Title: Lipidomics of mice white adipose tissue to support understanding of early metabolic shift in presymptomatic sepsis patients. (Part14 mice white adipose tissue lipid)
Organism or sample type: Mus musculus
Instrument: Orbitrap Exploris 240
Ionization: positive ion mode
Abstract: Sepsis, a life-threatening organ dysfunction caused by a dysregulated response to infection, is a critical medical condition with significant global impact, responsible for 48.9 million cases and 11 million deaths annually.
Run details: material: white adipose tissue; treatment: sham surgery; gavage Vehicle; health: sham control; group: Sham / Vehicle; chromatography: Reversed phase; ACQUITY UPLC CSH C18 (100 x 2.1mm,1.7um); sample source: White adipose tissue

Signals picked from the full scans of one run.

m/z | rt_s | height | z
324.346 | 854 | 4.8e5 | -
323.847 | 854 | 4.1e5 | -
227.448 | 854 | 4.1e5 | -
514.395 | 854 | 3.9e5 | -
748.645 | 854 | 2.4e6 | 1
732.615 | 854 | 1.7e6 | 1
634.614 | 854 | 1.1e6 | -
848.516 | 854 | 5.0e5 | -
482.405 | 854 | 5.0e5 | -
629.196 | 854 | 3.5e5 | -
914.617 | 854 | 2.8e5 | -
1356.321 | 855 | 6.9e5 | -
1360.308 | 855 | 6.3e5 | -
788.675 | 855 | 5.6e5 | -
797.627 | 855 | 5.1e5 | -
753.544 | 855 | 5.0e5 | -
905.667 | 855 | 4.7e5 | -
1040.336 | 856 | 2.7e5 | -
792.671 | 856 | 5.2e5 | 1
1160.349 | 856 | 5.1e5 | 1
1414.377 | 856 | 3.4e5 | -
801.684 | 856 | 3.0e5 | -
1150.313 | 856 | 2.9e5 | -
656.620 | 857 | 2.2e6 | 1
597.545 | 857 | 1.4e6 | 1
313.274 | 857 | 1.3e6 | -
687.514 | 857 | 8.3e5 | 1
710.518 | 857 | 4.9e5 | -
1309.302 | 857 | 4.2e5 | -
371.240 | 857 | 3.4e5 | -
1311.300 | 857 | 2.5e5 | -
647.459 | 858 | 2.9e6 | 1
1324.319 | 858 | 2.4e6 | 1
1270.257 | 858 | 2.3e6 | -
642.600 | 858 | 2.0e6 | 1
341.305 | 858 | 1.3e6 | 1
1232.040 | 858 | 9.4e5 | 1
828.693 | 858 | 8.9e5 | 1
670.634 | 858 | 6.2e5 | 1
850.674 | 858 | 3.9e5 | -
1328.318 | 858 | 3.3e5 | -
1308.300 | 858 | 3.2e5 | -
1445.377 | 858 | 2.9e5 | 1
704.507 | 858 | 2.8e5 | -
628.551 | 858 | 2.2e5 | -
1322.316 | 858 | 2.0e6 | -
1332.225 | 858 | 6.1e5 | -
1084.305 | 858 | 3.8e5 | 1
750.407 | 858 | 3.3e5 | -
677.487 | 858 | 3.3e5 | -
1145.273 | 858 | 2.9e5 | -
1422.274 | 858 | 2.5e5 | -
1143.385 | 859 | 2.9e6 | 1
1142.385 | 859 | 2.6e6 | -
1155.381 | 859 | 1.4e6 | -
1112.340 | 859 | 1.3e6 | 1
1115.193 | 859 | 7.4e5 | 3
623.561 | 859 | 6.3e5 | -
1039.268 | 859 | 5.4e5 | -
1099.325 | 859 | 4.9e5 | 1
268.979 | 859 | 3.5e5 | -
239.149 | 859 | 2.9e5 | -
1098.323 | 859 | 2.8e5 | -
1123.238 | 859 | 2.6e5 | -
810.601 | 859 | 2.5e5 | -
1146.263 | 859 | 2.3e5 | -
1156.390 | 860 | 2.7e6 | 1
1268.100 | 860 | 2.3e6 | 1
605.550 | 860 | 2.1e6 | 1
696.649 | 860 | 6.1e5 | -
355.070 | 860 | 5.0e5 | -
1446.257 | 860 | 5.0e5 | 1
778.588 | 860 | 4.1e5 | 1
1037.266 | 860 | 3.5e5 | -
285.010 | 860 | 3.4e5 | -
367.321 | 860 | 2.4e5 | -
1342.339 | 860 | 2.3e5 | -
721.596 | 860 | 2.0e6 | 1
1294.112 | 860 | 1.6e6 | 1
708.650 | 860 | 1.4e6 | 1
682.635 | 860 | 1.3e6 | 1
694.634 | 860 | 1.3e6 | 1
716.641 | 860 | 1.0e6 | 1
339.289 | 860 | 6.1e5 | -
649.577 | 860 | 4.7e5 | 1
713.530 | 860 | 3.6e5 | -
1160.283 | 860 | 2.6e5 | -
685.204 | 860 | 2.5e5 | -
1188.360 | 861 | 2.4e6 | 1
1186.358 | 861 | 1.7e6 | 1
631.566 | 861 | 1.1e6 | 1
1320.126 | 861 | 5.5e5 | 1
1011.325 | 861 | 4.8e5 | 1
1338.379 | 861 | 4.6e5 | -
770.628 | 861 | 4.4e5 | 1
950.802 | 861 | 3.8e5 | 1
603.533 | 861 | 3.8e5 | -
549.507 | 861 | 2.4e5 | -
572.437 | 861 | 2.2e5 | -
1281.304 | 862 | 7.9e5 | 1
1280.304 | 862 | 6.0e5 | -
744.592 | 862 | 5.1e5 | 1
1010.323 | 862 | 4.0e5 | -
950.285 | 862 | 3.8e5 | -
952.286 | 862 | 3.6e5 | -
749.549 | 862 | 3.5e5 | -
774.357 | 863 | 4.2e5 | -
694.598 | 864 | 1.2e6 | 1
772.274 | 864 | 7.3e5 | -
773.275 | 864 | 5.9e5 | 1
750.661 | 864 | 5.2e5 | 1
699.553 | 864 | 5.1e5 | 1
715.526 | 864 | 3.3e5 | 1
580.603 | 864 | 2.8e5 | -
736.643 | 864 | 2.6e5 | 1
721.718 | 864 | 2.6e6 | 1
630.619 | 864 | 2.3e6 | 1
686.585 | 864 | 6.9e5 | 1
707.704 | 864 | 5.0e5 | 1
1476.241 | 864 | 4.4e5 | -
1232.275 | 865 | 2.4e5 | 1
892.245 | 865 | 1.0e6 | 1
713.548 | 865 | 8.4e5 | 1
725.569 | 865 | 7.3e5 | 1
776.676 | 865 | 6.3e5 | 1
741.544 | 865 | 4.5e5 | 1
1178.210 | 865 | 3.4e5 | -
734.666 | 865 | 3.4e5 | -
224.128 | 865 | 3.1e5 | -
1307.401 | 865 | 2.8e5 | -
1176.211 | 865 | 2.7e5 | -
622.614 | 866 | 2.3e6 | 1
697.574 | 866 | 2.2e6 | 1
720.614 | 866 | 1.7e6 | 1
644.596 | 866 | 1.5e6 | 1
632.633 | 866 | 8.6e5 | 1
604.603 | 866 | 8.1e5 | 1
695.702 | 866 | 7.4e5 | 1
548.504 | 866 | 6.3e5 | -
1477.242 | 866 | 6.3e5 | -
1479.242 | 866 | 5.9e5 | 1
705.723 | 866 | 5.2e5 | 1
812.698 | 866 | 5.0e5 | 1
762.661 | 866 | 3.6e5 | 1
748.645 | 866 | 2.9e5 | 1
1206.293 | 867 | 2.5e6 | 1
687.533 | 867 | 1.4e6 | 1
1271.259 | 867 | 1.3e6 | 1
636.556 | 867 | 6.9e5 | -
817.714 | 867 | 6.8e5 | 1
679.708 | 867 | 5.2e5 | -
708.651 | 867 | 4.7e5 | -
1472.339 | 867 | 3.7e5 | -
1146.328 | 867 | 3.6e5 | -
712.644 | 867 | 3.1e5 | -
720.650 | 867 | 3.1e5 | -
759.226 | 867 | 2.9e5 | -
1294.285 | 867 | 2.6e5 | 1
1224.345 | 867 | 2.6e5 | -
1386.288 | 867 | 1.4e6 | 1
906.260 | 867 | 1.3e6 | -
907.260 | 867 | 1.3e6 | 1
1262.355 | 867 | 9.9e5 | 1
606.619 | 867 | 8.6e5 | 1
1327.322 | 867 | 7.5e5 | -
1369.667 | 867 | 6.0e5 | -
468.389 | 867 | 4.1e5 | -
1148.328 | 867 | 3.9e5 | 1
566.570 | 867 | 2.6e5 | -
1268.345 | 867 | 2.6e5 | -
452.395 | 867 | 2.4e5 | -
886.749 | 867 | 2.4e5 | -
202.078 | 868 | 2.5e6 | 1
1369.164 | 868 | 2.2e6 | 1
1389.309 | 868 | 1.4e6 | 1
1409.408 | 868 | 1.4e6 | -
1368.164 | 868 | 1.4e6 | -
1369.211 | 868 | 1.3e6 | 1
1368.604 | 868 | 1.2e6 | -
1395.398 | 868 | 9.1e5 | -
1370.099 | 868 | 8.7e5 | 2
1478.241 | 868 | 8.2e5 | -
1355.356 | 868 | 8.0e5 | -
359.029 | 868 | 7.4e5 | -
299.062 | 868 | 7.4e5 | -
1334.343 | 868 | 7.1e5 | -
355.070 | 868 | 6.4e5 | 1
1353.360 | 868 | 6.0e5 | 1
1440.459 | 868 | 5.7e5 | 1
268.978 | 868 | 5.4e5 | -
1336.342 | 868 | 5.0e5 | 1
1310.302 | 868 | 4.4e5 | -
702.214 | 868 | 4.0e5 | -
285.010 | 868 | 3.7e5 | -
760.223 | 868 | 3.5e5 | -
1383.396 | 868 | 3.2e5 | 1
342.603 | 868 | 3.1e5 | -
342.103 | 868 | 3.1e5 | -
368.425 | 868 | 2.9e5 | -
818.276 | 868 | 2.9e5 | -
